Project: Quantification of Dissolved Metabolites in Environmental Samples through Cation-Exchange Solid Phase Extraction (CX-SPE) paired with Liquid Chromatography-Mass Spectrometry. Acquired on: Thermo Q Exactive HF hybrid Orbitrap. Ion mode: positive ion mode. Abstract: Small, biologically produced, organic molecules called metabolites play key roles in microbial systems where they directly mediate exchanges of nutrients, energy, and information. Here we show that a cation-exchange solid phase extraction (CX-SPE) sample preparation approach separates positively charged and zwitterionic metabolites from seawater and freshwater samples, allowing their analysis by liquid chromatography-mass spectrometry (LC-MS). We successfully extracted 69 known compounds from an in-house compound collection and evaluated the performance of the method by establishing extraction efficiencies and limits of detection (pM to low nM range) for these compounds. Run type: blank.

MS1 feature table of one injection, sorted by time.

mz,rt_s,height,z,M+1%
442.860,1011,2.2e4,-,-
298.944,1011,1.9e4,-,-
156.919,1011,1.6e4,-,-
250.025,1012,5.2e4,-,-
276.962,1014,2.5e4,-,-
133.097,1015,5.4e4,-,-
167.997,1016,1.8e4,-,-
422.870,1017,3.8e4,-,-
193.095,1018,1.8e4,-,-
181.170,1018,1.5e4,-,-
322.911,1024,4.5e4,-,-
382.877,1025,3.0e4,-,-
87.092,1026,1.3e5,-,-
213.094,1026,1.8e4,-,-
105.045,1028,4.4e4,-,-
210.930,1030,2.5e4,-,-
202.964,1030,1.5e4,-,-
400.888,1032,7.0e4,-,-
396.917,1032,3.1e4,-,-
194.998,1032,3.0e4,-,-
141.984,1033,3.8e4,-,-
108.045,1033,1.5e4,-,-
214.984,1034,4.1e4,-,-
178.986,1035,6.6e4,-,-
186.953,1036,3.5e4,-,-
164.971,1036,3.3e4,-,-
193.002,1038,6.9e4,-,-
230.917,1038,6.6e4,-,-
208.934,1038,6.0e4,-,-
200.968,1038,2.9e4,-,-
165.991,1038,2.8e4,-,-
232.912,1038,2.6e4,-,-
270.909,1038,1.8e4,-,-
216.980,1038,1.7e4,-,-
188.948,1038,1.7e4,-,-
139.988,1039,8.5e4,-,-
207.018,1039,7.4e4,-,-
169.002,1039,2.1e4,-,-
105.045,1039,4.7e4,-,-
180.982,1040,3.0e4,-,-
222.950,1044,2.8e4,-,-
209.013,1047,2.9e4,-,-
401.888,1048,2.0e4,-,-
181.015,1048,1.6e4,-,-
285.229,1060,1.8e4,-,-
105.045,1061,4.5e4,-,-
105.045,1067,3.5e4,-,-
118.069,1068,1.5e4,-,-
155.087,1069,6.2e4,-,-
158.986,1069,5.5e4,-,-
115.964,1069,5.0e4,-,-
114.103,1069,3.6e4,-,-
144.113,1069,2.4e4,-,-
117.960,1069,2.3e4,-,-
168.113,1069,1.8e4,-,-
344.892,1072,3.0e4,-,-
120.056,1072,2.3e4,-,-
97.051,1072,1.9e4,-,-
70.041,1072,1.7e4,-,-
112.062,1073,3.8e4,-,-
120.081,1073,1.5e4,-,-
108.045,1073,1.5e4,-,-
171.102,1074,1.7e4,-,-
399.891,1075,2.3e4,-,-
239.149,1076,1.6e4,-,-
108.081,1078,1.5e4,-,-
202.180,1081,2.1e4,-,-
89.060,1089,1.5e4,-,-
105.045,1096,3.7e4,-,-
224.100,1096,1.6e4,-,-
105.045,1100,3.8e4,-,-
218.937,1104,3.0e4,-,-
401.004,1105,1.9e4,-,-
383.977,1105,1.7e4,-,-
233.112,1105,1.5e4,-,-
352.260,1106,1.5e4,-,-
91.055,1109,1.3e5,-,-
150.128,1109,5.4e4,-,-
242.955,1110,3.0e4,-,-
444.852,1110,1.6e4,-,-
105.045,1119,3.5e4,-,-
336.326,1124,1.6e4,-,-
213.094,1124,1.6e4,-,-
105.045,1127,4.1e4,-,-
166.975,1133,4.5e4,-,-
130.098,1133,3.2e4,-,-
88.088,1133,1.5e4,-,-
156.102,1137,1.5e4,-,-
316.971,1138,3.3e4,-,-
338.952,1138,2.2e4,-,-
212.982,1139,1.8e4,-,-
366.874,1139,1.7e4,-,-
506.852,1139,1.5e4,-,-
326.852,1153,2.0e4,-,-
97.051,1153,2.0e4,-,-
112.062,1154,3.8e4,-,-
548.866,1154,1.6e4,-,-
220.925,1161,2.2e4,-,-
294.874,1161,1.7e4,-,-
278.903,1168,3.3e4,-,-
